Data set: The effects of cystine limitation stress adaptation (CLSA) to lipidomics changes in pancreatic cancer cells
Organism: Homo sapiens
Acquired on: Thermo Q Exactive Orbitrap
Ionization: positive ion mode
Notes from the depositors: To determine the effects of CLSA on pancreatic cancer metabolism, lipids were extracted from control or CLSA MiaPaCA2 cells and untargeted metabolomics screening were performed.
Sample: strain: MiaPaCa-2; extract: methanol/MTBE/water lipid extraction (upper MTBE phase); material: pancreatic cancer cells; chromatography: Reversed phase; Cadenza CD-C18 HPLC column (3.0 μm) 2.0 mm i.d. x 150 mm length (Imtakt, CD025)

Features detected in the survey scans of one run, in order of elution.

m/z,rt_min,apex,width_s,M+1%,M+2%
386.290,24.69,5.1e5,41,-,-
384.274,24.69,5.0e5,77,-,-
393.268,24.69,4.4e5,25,-,-
594.385,24.69,4.4e5,20,-,-
462.270,24.69,4.3e5,17,-,-
494.333,24.69,4.2e5,33,-,-
344.279,24.69,3.8e5,22,-,-
211.133,24.69,3.8e5,19,-,-
548.343,24.69,3.8e5,17,-,-
421.299,24.69,3.6e5,73,-,-
392.300,24.69,3.4e5,38,-,-
349.241,24.69,3.3e5,32,-,-
920.710,24.74,5.9e6,13,64,18
960.734,24.74,4.8e6,13,58,-
789.684,24.74,4.2e6,16,56,-
746.607,24.74,1.0e6,16,29,-
302.232,24.74,9.4e5,74,-,-
522.328,24.74,7.1e5,49,-,-
786.637,24.74,7.0e5,20,-,-
188.228,24.74,5.6e5,123,-,-
377.272,24.74,4.2e5,32,-,-
388.342,24.74,3.7e5,68,-,-
193.143,24.74,3.6e5,20,-,-
761.588,24.80,8.8e5,55,-,-
372.238,24.80,6.3e5,102,-,-
330.264,24.80,5.2e5,20,-,-
213.204,24.80,4.3e5,73,-,-
506.296,24.80,3.6e5,40,-,-
1162.819,24.85,1.7e6,13,-,-
758.606,24.85,1.3e6,16,35,-
760.717,24.85,1.3e6,12,-,-
1179.845,24.85,1.2e6,15,-,-
332.243,24.85,1.2e6,164,-,-
344.243,24.85,1.2e6,116,-,-
788.616,24.85,9.1e5,30,76,-
290.196,24.85,8.5e5,121,-,-
188.128,24.85,6.3e5,104,-,-
380.264,24.85,4.5e5,65,-,-
356.279,24.85,3.6e5,62,-,-
718.635,24.85,3.3e5,24,-,-
550.323,24.85,3.3e5,45,-,-
676.624,24.91,3.1e6,12,42,-
476.322,24.91,1.3e6,117,-,-
650.609,24.91,1.2e6,20,-,-
880.714,24.91,1.1e6,20,50,-
700.624,24.91,1.0e6,8,-,-
586.578,24.91,8.1e5,12,-,-
504.353,24.91,7.8e5,75,-,-
810.637,24.91,4.8e5,15,-,-
408.259,24.91,4.6e5,30,-,-
830.708,24.96,1.7e6,10,73,-
892.715,24.96,5.5e5,10,-,-
670.611,24.99,5.6e6,13,51,19
706.682,24.99,1.8e6,17,-,-
1318.231,24.99,1.8e6,10,89,-
166.123,24.99,1.2e6,166,-,-
693.687,24.99,1.0e6,10,-,-
760.621,25.03,4.1e6,17,48,16
674.644,25.03,4.1e6,17,56,10
402.285,25.03,2.0e6,216,30,-
686.583,25.03,9.6e5,7,-,-
506.333,25.03,8.7e5,142,-,-
474.306,25.03,8.1e5,49,-,-
416.301,25.03,7.5e5,61,-,-
612.593,25.03,7.4e5,17,-,-
272.222,25.03,5.2e5,14,-,-
592.369,25.03,5.1e5,17,-,-
896.710,25.08,4.5e6,23,55,19
775.765,25.08,2.0e6,14,55,-
388.269,25.08,1.9e6,116,31,-
878.663,25.08,1.5e6,12,58,-
733.720,25.08,5.5e5,12,-,-
428.301,25.08,4.0e5,22,-,-
813.685,25.08,3.8e5,20,-,-
377.272,25.08,3.6e5,19,-,-
562.359,25.08,3.4e5,64,-,-
798.681,25.13,5.5e6,13,59,18
820.663,25.13,5.9e5,10,-,-
375.257,25.13,5.3e5,19,-,-
534.328,25.13,4.9e5,26,-,-
654.640,25.13,4.7e5,16,-,-
610.614,25.13,4.1e5,12,-,-
192.175,25.13,4.0e5,48,-,-
366.249,25.13,4.0e5,29,-,-
477.326,25.13,3.9e5,97,-,-
550.359,25.13,3.7e5,79,-,-
181.122,25.13,3.4e5,42,-,-
288.217,25.19,1.2e6,133,-,-
654.604,25.19,8.4e5,13,-,-
383.331,25.19,6.3e5,22,-,-
520.436,25.19,3.7e5,19,-,-
438.270,25.19,3.3e5,25,-,-
628.588,25.24,1.9e6,16,50,-
816.682,25.24,1.8e6,13,58,-
1158.787,25.24,1.7e6,13,66,-
348.238,25.24,1.5e6,244,-,-
906.731,25.24,1.2e6,15,-,-
712.682,25.24,1.1e6,10,-,-
274.201,25.24,7.6e5,19,-,-
855.703,25.24,6.8e5,15,-,-
434.312,25.24,5.0e5,64,-,-
388.233,25.24,4.9e5,25,-,-
866.701,25.24,3.9e5,12,-,-
452.286,25.24,3.8e5,32,-,-
680.666,25.30,1.3e6,12,-,-
850.630,25.30,8.1e5,12,-,-
316.248,25.30,6.9e5,68,-,-
450.307,25.30,6.5e5,87,-,-
190.107,25.30,5.5e5,10,-,-
352.197,25.30,4.4e5,19,-,-
695.702,25.35,4.8e6,12,39,-
934.806,25.35,3.8e6,12,56,21
604.602,25.35,3.8e6,12,-,-
850.713,25.35,3.5e6,12,56,-
854.663,25.35,3.3e6,15,61,-
644.595,25.35,2.8e6,12,44,-
1055.298,25.35,2.4e6,9,73,-
920.791,25.35,2.2e6,12,57,21
892.760,25.35,2.1e6,12,64,-
1054.297,25.35,2.0e6,12,-,-
906.775,25.35,1.2e6,15,81,-
586.577,25.35,8.2e5,12,-,-
863.698,25.35,8.1e5,19,-,-
734.606,25.35,6.5e5,19,-,-
157.086,25.35,4.5e5,55,-,-
852.648,25.39,4.2e6,12,54,-
818.662,25.39,1.4e6,15,52,-
922.726,25.39,1.1e6,19,62,-
141.139,25.39,8.3e5,121,-,-
185.173,25.39,6.6e5,39,-,-
367.336,25.39,3.8e5,42,-,-
534.364,25.39,3.4e5,32,-,-
908.791,25.44,5.1e6,15,57,-
866.744,25.44,3.1e6,12,46,-
894.774,25.44,2.5e6,15,-,-
880.759,25.44,2.2e6,12,47,-
447.347,25.44,4.0e5,15,-,-
334.259,25.44,4.0e5,71,-,-
494.333,25.44,3.4e5,23,-,-
330.191,25.44,3.4e5,29,-,-
650.645,25.50,4.1e6,10,-,-
1075.871,25.50,3.9e6,13,-,-
782.702,25.50,3.4e6,10,61,-
960.821,25.50,1.1e6,13,-,-
880.715,25.50,7.3e5,24,-,-
748.624,25.50,6.8e5,13,-,-
223.096,25.50,4.6e5,23,-,-
142.159,25.50,4.3e5,32,-,-
187.097,25.50,3.5e5,71,-,-
698.608,25.56,2.8e6,12,56,-
327.008,25.56,8.9e5,60,-,-
860.696,25.56,8.5e5,18,-,-
280.175,25.56,4.2e5,40,-,-
884.710,25.61,3.7e6,12,51,-
790.668,25.61,1.5e6,12,46,-
142.123,25.61,1.3e6,136,-,-
199.181,25.61,6.5e5,14,-,-
906.730,25.65,1.3e6,14,84,-
839.753,25.65,6.1e5,14,-,-
644.561,25.70,4.2e6,11,40,-
714.639,25.70,3.0e6,11,43,-
686.609,25.70,2.3e6,11,-,-
858.694,25.70,2.2e6,14,61,-
700.623,25.70,1.7e6,11,-,-
749.749,25.70,1.2e6,9,-,-
171.149,25.70,1.1e6,54,-,-
369.352,25.70,9.8e5,11,-,-
246.134,25.70,5.8e5,181,-,-
152.071,25.70,4.7e5,24,-,-
626.608,25.74,3.3e6,17,52,-
694.634,25.74,2.6e6,9,-,-
710.701,25.74,1.6e6,12,43,-
365.320,25.74,7.6e5,12,-,-
910.726,25.74,5.1e5,21,-,-
834.679,25.80,4.5e6,12,-,-
874.653,25.80,2.6e6,14,72,-
914.821,25.80,2.6e6,12,-,-
794.683,25.80,2.4e6,12,-,-
773.653,25.80,1.6e6,12,-,-
202.180,25.80,6.7e5,14,-,-
405.268,25.80,5.7e5,28,-,-
502.338,25.80,4.6e5,28,-,-
388.342,25.80,4.5e5,43,-,-
202.144,25.80,4.4e5,43,-,-
360.202,25.80,4.2e5,68,-,-
436.342,25.80,4.0e5,57,-,-
624.629,25.85,5.7e6,12,39,-
851.537,25.85,4.9e6,12,-,-
634.649,25.85,2.8e6,9,-,-
668.619,25.85,2.3e6,19,49,-
360.238,25.85,1.8e6,169,-,-
668.654,25.85,1.7e6,12,-,-
320.207,25.85,1.4e6,71,-,-
364.233,25.85,1.4e6,43,-,-
392.228,25.85,1.4e6,29,-,-
828.684,25.85,1.2e6,23,45,-
478.301,25.85,9.0e5,48,-,-
652.623,25.85,8.8e5,18,-,-
408.223,25.85,8.0e5,18,-,-
183.102,25.85,7.8e5,19,-,-
